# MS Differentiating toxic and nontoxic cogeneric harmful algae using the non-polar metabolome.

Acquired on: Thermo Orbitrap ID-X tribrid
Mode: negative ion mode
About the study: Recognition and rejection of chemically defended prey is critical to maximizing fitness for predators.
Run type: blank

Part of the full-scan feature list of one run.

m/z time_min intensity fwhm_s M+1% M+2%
481.427 2.64 1.4e5 4 - -
594.395 2.64 1.3e5 3 - -
453.395 2.64 1.3e5 3 - -
400.156 2.64 1.3e5 4 - -
355.158 2.65 3.1e6 3 16 3
159.975 2.65 5.4e5 12 6 -
356.158 2.65 3.2e5 3 24 -
495.443 2.65 2.3e5 3 40 -
353.163 2.65 1.8e5 3 - -
387.097 2.65 1.7e5 3 - -
452.923 2.65 1.6e5 12 - -
520.911 2.65 1.3e5 6 - -
455.265 2.65 1.3e5 3 - -
975.533 2.66 8.5e5 4 57 17
1063.941 2.66 7.7e5 2 65 -
585.400 2.66 7.0e5 3 36 -
493.427 2.66 3.6e5 3 41 -
925.746 2.66 2.8e5 3 53 -
156.981 2.66 2.2e5 11 - -
1043.520 2.66 2.0e5 3 64 -
405.299 2.67 2.8e5 4 - -
1162.920 2.67 1.6e5 8 - -
316.948 2.67 1.6e5 12 - -
808.573 2.67 1.6e5 4 39 -
759.436 2.67 1.3e5 3 - -
456.219 2.67 1.2e5 3 - -
1470.182 2.68 2.1e5 3 - -
458.422 2.68 1.7e5 4 29 -
465.305 2.69 2.8e5 4 26 -
248.961 2.70 3.5e5 13 - -
559.379 2.70 2.2e5 4 - -
294.950 2.70 1.3e5 3 - -
381.174 2.71 5.0e5 6 16 -
503.390 2.71 1.3e5 3 21 -
437.400 2.71 1.2e5 6 41 -
458.302 2.72 1.3e5 11 - -
433.333 2.73 4.3e5 3 29 -
341.269 2.73 4.0e5 3 23 -
293.176 2.73 2.4e5 6 - -
723.595 2.74 3.0e7 4 43 10
722.599 2.74 6.8e6 4 - -
457.227 2.74 2.3e6 4 19 3
393.278 2.74 2.3e6 4 23 35
791.583 2.74 1.1e6 5 48 12
443.368 2.74 6.2e5 3 24 -
677.457 2.74 3.2e5 3 48 14
859.570 2.74 2.7e5 7 45 14
1471.185 2.74 2.0e5 5 39 18
458.227 2.74 1.6e5 5 46 -
841.489 2.74 1.4e5 4 71 96
1469.185 2.74 1.2e5 4 - -
403.307 2.75 2.5e6 4 26 -
780.522 2.75 3.1e5 5 54 -
790.587 2.75 3.1e5 4 - -
451.326 2.75 2.2e5 5 28 -
927.558 2.75 1.9e5 6 60 19
1081.905 2.75 1.4e5 4 77 -
840.490 2.75 1.4e5 4 - -
397.889 2.75 1.3e5 6 - -
447.336 2.76 1.6e5 4 - -
811.464 2.77 1.1e6 3 46 14
761.488 2.77 2.4e5 3 42 -
369.174 2.77 2.3e5 4 - -
879.452 2.77 1.5e5 4 50 -
801.435 2.77 1.5e5 3 49 25
551.469 2.78 1.8e5 6 - -
457.298 2.79 5.0e5 11 - -
457.401 2.79 2.4e5 3 - -
431.299 2.80 6.9e5 4 27 -
170.833 2.80 1.7e5 4 - -
430.302 2.80 1.6e5 4 28 -
241.011 2.81 1.3e5 27 - -
1003.564 2.86 4.7e5 4 60 19
813.480 2.87 5.5e5 3 55 15
590.446 2.87 1.2e5 4 37 -
871.184 2.89 1.3e5 4 59 50
803.197 2.90 1.5e6 3 55 36
239.060 2.90 2.9e5 4 - -
793.168 2.91 1.4e5 4 62 74
413.375 2.96 2.1e6 6 28 3
403.346 2.96 1.7e6 5 28 32
771.723 2.96 5.0e5 4 49 31
527.353 2.96 4.7e5 6 25 -
481.363 2.96 3.1e5 6 35 -
226.995 2.96 1.4e5 18 - -
465.432 2.97 2.1e5 4 30 -
781.752 2.97 2.0e5 4 47 -
612.195 2.99 1.9e5 4 - -
610.197 2.99 1.2e5 4 - -
839.495 3.00 1.9e5 4 61 -
564.344 3.01 9.1e5 3 31 7
828.517 3.01 1.7e5 3 51 -
346.177 3.01 1.5e5 4 - -
308.998 3.02 1.4e5 62 - -
355.019 3.02 1.4e5 51 - -
212.911 3.04 2.3e5 16 - -
159.975 3.09 4.2e5 6 - -
156.981 3.09 1.8e5 6 - -
673.409 3.09 1.5e5 4 47 -
479.448 3.09 1.5e5 3 - -
384.935 3.10 2.7e5 5 - -
316.948 3.10 2.2e5 5 - -
412.192 3.10 2.0e5 4 - -
168.836 3.10 2.0e5 4 - -
479.357 3.10 1.9e5 4 29 -
383.189 3.10 7.0e6 3 1 3
158.975 3.10 3.4e6 6 4 3
384.193 3.10 1.3e6 3 9 -
402.163 3.10 8.7e5 3 20 34
384.189 3.10 7.1e5 3 15 -
666.453 3.10 4.5e5 3 40 10
381.195 3.10 3.6e5 3 27 -
650.458 3.10 3.4e5 3 33 -
452.923 3.10 3.0e5 4 - -
170.833 3.10 2.8e5 4 - -
520.911 3.10 1.9e5 5 - -
172.830 3.10 1.9e5 4 - -
428.187 3.10 1.8e5 6 - -
397.889 3.10 1.4e5 5 - -
293.176 3.10 1.3e5 6 - -
446.906 3.10 1.3e5 4 - -
537.465 3.10 1.2e5 3 - -
378.918 3.10 1.2e5 5 - -
362.941 3.10 1.2e5 4 - -
863.200 3.11 3.4e5 4 53 37
471.400 3.11 3.1e5 3 24 -
841.511 3.11 3.0e5 3 57 21
283.265 3.11 1.5e5 4 - -
588.897 3.11 1.5e5 4 - -
1253.774 3.12 1.6e5 3 81 34
532.140 3.12 1.3e5 3 - -
658.142 3.13 1.3e5 3 - -
656.144 3.14 2.3e5 3 - -
299.099 3.14 1.6e5 8 - -
763.467 3.17 2.1e5 4 44 -
405.017 3.20 1.4e5 35 - -
877.216 3.21 2.7e6 4 70 44
239.060 3.21 4.0e5 4 - -
945.203 3.21 2.4e5 4 66 46
313.079 3.21 1.7e5 4 - -
867.187 3.23 2.0e5 4 60 75
916.595 3.23 2.1e5 4 59 15
816.563 3.29 4.5e5 4 52 20
811.410 3.30 1.2e5 4 54 -
555.383 3.39 1.3e6 7 29 3
156.981 3.39 1.5e5 6 - -
441.406 3.40 1.7e7 4 29 4
431.378 3.40 5.2e6 4 28 34
837.814 3.40 3.2e6 4 55 14
827.786 3.40 2.0e6 4 55 30
458.397 3.40 5.4e5 4 22 -
159.975 3.40 3.0e5 7 - -
520.911 3.40 1.4e5 5 - -
509.395 3.41 8.1e5 6 29 4
158.975 3.42 2.6e6 7 3 3
507.479 3.44 2.3e5 3 34 -
259.002 3.45 1.6e5 75 - -
323.013 3.45 1.3e5 57 - -
833.471 3.49 1.4e5 4 42 -
765.483 3.50 1.7e6 4 39 10
457.384 3.54 1.6e5 3 - -
951.235 3.60 1.8e6 4 86 56
1019.222 3.60 2.4e5 4 77 55
313.079 3.60 2.0e5 4 - -
941.206 3.60 2.0e5 4 73 74
537.433 3.60 1.4e5 4 47 -
239.060 3.60 1.3e5 4 - -
1065.212 3.61 1.6e5 4 92 65
491.342 3.66 1.8e6 4 21 9
537.348 3.66 1.9e5 4 30 -
492.342 3.66 1.7e5 4 27 28
527.319 3.66 1.3e5 4 33 40
605.334 3.67 3.7e5 4 25 7
912.582 3.83 1.7e5 4 51 20
980.570 3.83 1.3e5 4 46 -
844.594 3.84 1.4e6 4 54 18
839.441 3.89 1.3e5 4 52 -
459.409 4.00 3.3e6 5 26 29
537.426 4.00 8.8e5 6 28 4
469.438 4.01 1.0e7 4 31 4
893.877 4.01 2.5e6 3 59 17
158.975 4.01 1.9e6 8 3 4
583.414 4.01 1.6e6 7 30 4
883.848 4.01 1.4e6 4 59 27
486.428 4.01 4.6e5 5 29 -
159.975 4.01 2.7e5 6 - -
313.079 4.03 2.3e5 4 - -
239.060 4.03 1.4e5 4 - -
1025.253 4.04 3.2e6 4 81 62
1093.241 4.04 3.2e5 4 83 57
1015.225 4.04 2.4e5 4 90 106
165.041 4.04 2.1e5 4 - -
1139.231 4.04 1.8e5 4 80 78
793.514 4.09 4.8e5 4 42 10
583.414 4.20 3.0e5 5 - -
459.409 4.20 1.4e5 3 31 32
469.438 4.21 3.8e5 5 - -
763.636 4.25 1.3e5 4 60 -
667.472 4.41 1.3e5 4 33 -
705.594 4.42 1.8e5 4 47 -
